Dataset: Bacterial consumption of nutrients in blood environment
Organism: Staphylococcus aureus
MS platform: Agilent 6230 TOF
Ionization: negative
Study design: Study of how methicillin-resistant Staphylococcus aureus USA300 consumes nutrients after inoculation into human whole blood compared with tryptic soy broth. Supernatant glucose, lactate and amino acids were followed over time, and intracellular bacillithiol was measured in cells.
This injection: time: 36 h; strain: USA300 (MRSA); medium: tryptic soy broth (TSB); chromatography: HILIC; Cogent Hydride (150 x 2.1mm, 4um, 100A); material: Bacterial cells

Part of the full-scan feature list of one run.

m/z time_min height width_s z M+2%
464.121 3.19 7.3e3 7 - -
649.466 3.19 5.9e3 27 - -
439.092 3.21 2.5e4 30 - -
587.250 3.21 2.5e4 61 1 -
983.994 3.21 1.9e4 86 - -
576.804 3.21 1.1e4 46 - -
252.906 3.21 1.1e4 66 - -
467.107 3.21 1.0e4 6 - -
483.223 3.21 9.2e3 16 - -
639.302 3.21 7.9e3 19 - -
348.036 3.21 7.5e3 13 - -
333.090 3.21 6.7e3 8 - -
549.097 3.21 6.4e3 33 - -
111.004 3.21 6.3e3 9 - -
500.157 3.21 5.8e3 9 - -
411.101 3.22 4.5e4 22 1 -
849.339 3.22 2.2e4 16 1 -
455.096 3.22 1.5e4 12 - -
256.062 3.22 9.6e3 6 - -
521.956 3.22 8.0e3 31 - -
502.168 3.22 7.9e3 15 - -
510.165 3.22 6.5e3 9 - -
352.099 3.22 5.8e3 5 - -
451.128 3.24 1.0e4 15 - -
969.297 3.24 7.7e3 14 - -
481.131 3.24 7.4e3 19 - -
440.115 3.24 6.8e3 20 - -
231.046 3.24 5.9e3 5 - -
542.162 3.24 5.9e3 8 - -
235.990 3.24 5.8e3 32 - -
229.042 3.26 1.6e4 15 - -
427.084 3.26 1.6e4 21 - -
155.864 3.26 8.0e3 43 - -
1021.579 3.26 7.6e3 6 - -
440.124 3.26 6.6e3 9 - -
871.321 3.26 6.5e3 13 - -
225.059 3.27 1.5e4 13 - -
273.103 3.27 1.5e4 11 - -
373.053 3.27 8.6e3 7 - -
301.138 3.27 7.9e3 11 - -
388.170 3.27 7.3e3 5 - -
909.468 3.27 6.5e3 23 - -
269.958 3.27 6.2e3 20 - -
751.362 3.29 3.8e4 17 1 -
355.070 3.29 2.7e4 9 - -
584.163 3.29 1.9e4 19 - -
140.931 3.29 1.7e4 84 - -
505.182 3.29 1.6e4 25 - -
1060.567 3.29 1.4e4 24 1 -
543.225 3.29 1.2e4 12 1 -
397.100 3.29 1.1e4 16 - -
488.186 3.29 1.0e4 6 - -
428.152 3.29 8.9e3 16 - -
327.124 3.31 2.3e4 19 - -
394.066 3.31 1.3e4 7 - -
567.203 3.31 1.0e4 8 - -
323.090 3.31 6.6e3 7 - -
570.159 3.31 6.0e3 12 - -
320.084 3.32 4.6e4 12 1 -
217.030 3.32 4.2e4 14 - -
364.117 3.32 3.4e4 15 - -
441.106 3.32 2.4e4 18 - -
390.127 3.32 2.4e4 24 - -
357.107 3.32 2.3e4 16 - -
478.169 3.32 1.9e4 29 - -
260.086 3.32 1.7e4 13 - -
448.160 3.32 1.2e4 26 - -
216.039 3.32 1.2e4 19 - -
360.122 3.32 1.1e4 24 - -
370.022 3.32 7.7e3 4 - -
403.132 3.32 6.7e3 14 - -
484.130 3.32 6.7e3 18 - -
347.109 3.32 6.7e3 8 - -
437.148 3.32 6.3e3 21 - -
242.050 3.34 2.1e4 20 - -
273.055 3.34 1.8e4 22 - -
417.087 3.34 1.5e4 24 - -
164.956 3.34 1.4e4 99 - -
422.155 3.34 1.0e4 11 - -
353.141 3.34 1.0e4 14 - -
124.990 3.34 7.3e3 21 - -
1037.994 3.34 7.1e3 15 - -
506.177 3.34 6.6e3 12 - -
753.368 3.34 5.9e3 12 - -
458.165 3.35 1.5e4 12 - -
273.137 3.35 1.2e4 9 - -
507.179 3.35 7.5e3 8 - -
322.105 3.35 6.9e3 10 - -
246.047 3.35 6.4e3 25 - -
504.177 3.35 5.9e3 5 - -
303.088 3.37 2.3e4 14 - -
420.157 3.37 2.1e4 14 - -
326.074 3.37 2.1e4 13 - -
391.126 3.37 1.8e4 19 - -
543.233 3.37 1.3e4 23 - -
456.168 3.37 1.2e4 15 - -
603.236 3.37 1.2e4 27 1 -
317.105 3.37 1.2e4 8 - -
599.231 3.37 1.1e4 18 - -
383.115 3.37 1.0e4 6 - -
223.044 3.37 8.6e3 34 - -
253.060 3.37 8.3e3 9 - -
243.055 3.37 7.8e3 21 - -
418.146 3.37 7.4e3 9 - -
638.309 3.37 7.1e3 20 - -
502.198 3.37 6.8e3 7 - -
495.184 3.37 6.7e3 8 - -
696.763 3.37 6.6e3 35 - -
402.217 3.37 6.4e3 7 - -
274.099 3.37 6.1e3 8 - -
694.268 3.37 6.0e3 7 - -
364.156 3.39 2.0e4 6 - -
373.132 3.39 1.9e4 30 - -
313.104 3.39 1.2e4 7 - -
296.069 3.39 9.4e3 9 - -
761.417 3.39 8.5e3 20 - -
354.125 3.39 8.5e3 10 - -
337.078 3.39 7.9e3 5 - -
232.939 3.39 7.8e3 22 - -
342.088 3.39 7.4e3 8 - -
514.804 3.39 7.2e3 44 - -
517.213 3.39 6.1e3 6 - -
289.070 3.40 2.6e4 17 - -
409.116 3.40 2.5e4 25 - -
410.125 3.40 9.1e3 6 - -
403.142 3.40 7.0e3 11 - -
589.235 3.40 6.7e3 30 - -
618.260 3.40 6.5e3 12 - -
404.166 3.42 5.0e4 13 1 -
341.106 3.42 3.0e4 38 - -
266.073 3.42 2.8e4 14 - -
291.089 3.42 2.8e4 15 - -
617.243 3.42 1.4e4 17 - -
513.225 3.42 1.3e4 6 - -
488.192 3.42 1.1e4 7 - -
153.867 3.42 1.1e4 50 - -
450.151 3.42 9.9e3 13 - -
623.201 3.42 9.5e3 33 - -
267.075 3.42 9.4e3 11 - -
431.177 3.42 8.7e3 14 - -
473.213 3.42 7.2e3 5 - -
584.257 3.42 6.3e3 8 - -
180.053 3.42 5.9e3 19 - -
339.098 3.44 1.6e4 10 - -
182.029 3.44 1.2e4 56 - -
730.255 3.44 1.2e4 28 1 -
303.148 3.44 9.2e3 17 - -
375.183 3.44 8.4e3 20 - -
376.114 3.45 1.3e4 20 - -
544.238 3.45 7.1e3 10 - -
549.221 3.45 5.8e3 7 - -
395.114 3.47 3.1e4 36 - -
357.121 3.47 2.3e4 21 - -
375.070 3.47 1.7e4 13 - -
350.160 3.47 1.7e4 24 - -
614.277 3.47 1.5e4 38 - -
513.230 3.47 1.4e4 6 - -
196.034 3.47 1.2e4 20 - -
651.297 3.47 1.0e4 21 - -
581.234 3.47 9.4e3 17 - -
274.885 3.47 8.8e3 53 - -
448.170 3.47 7.9e3 9 - -
333.110 3.47 6.5e3 13 - -
571.218 3.47 6.5e3 15 - -
452.804 3.47 6.2e3 18 - -
154.927 3.49 2.2e4 79 - -
394.845 3.49 9.1e3 52 - -
832.456 3.49 8.2e3 26 - -
316.111 3.49 8.1e3 25 - -
615.271 3.49 7.3e3 14 - -
522.216 3.49 7.0e3 5 - -
548.239 3.49 6.9e3 4 - -
570.167 3.49 6.8e3 11 - -
279.085 3.49 6.7e3 7 - -
386.125 3.49 6.0e3 7 - -
138.014 3.49 5.9e3 33 - -
573.251 3.50 3.1e4 21 1 -
275.062 3.50 2.3e4 14 - -
319.082 3.50 2.2e4 16 - -
519.199 3.50 1.9e4 32 - -
220.069 3.50 1.6e4 56 - -
432.019 3.50 1.5e4 15 - -
503.202 3.50 1.1e4 27 - -
352.108 3.50 1.1e4 19 - -
551.978 3.50 7.8e3 20 - -
345.081 3.50 7.5e3 6 - -
179.054 3.52 4.3e4 74 - -
195.049 3.52 2.9e4 61 - -
260.087 3.52 2.1e4 8 - -
452.182 3.52 1.6e4 16 - -
317.115 3.52 1.3e4 29 - -
331.146 3.52 1.2e4 39 - -
458.175 3.52 1.2e4 17 - -
529.234 3.52 1.2e4 6 - -
489.978 3.52 9.6e3 14 - -
418.161 3.52 9.5e3 12 - -
987.337 3.52 9.1e3 18 - -
696.314 3.52 8.9e3 27 - -
559.130 3.52 8.7e3 8 - -
474.201 3.52 8.5e3 9 - -
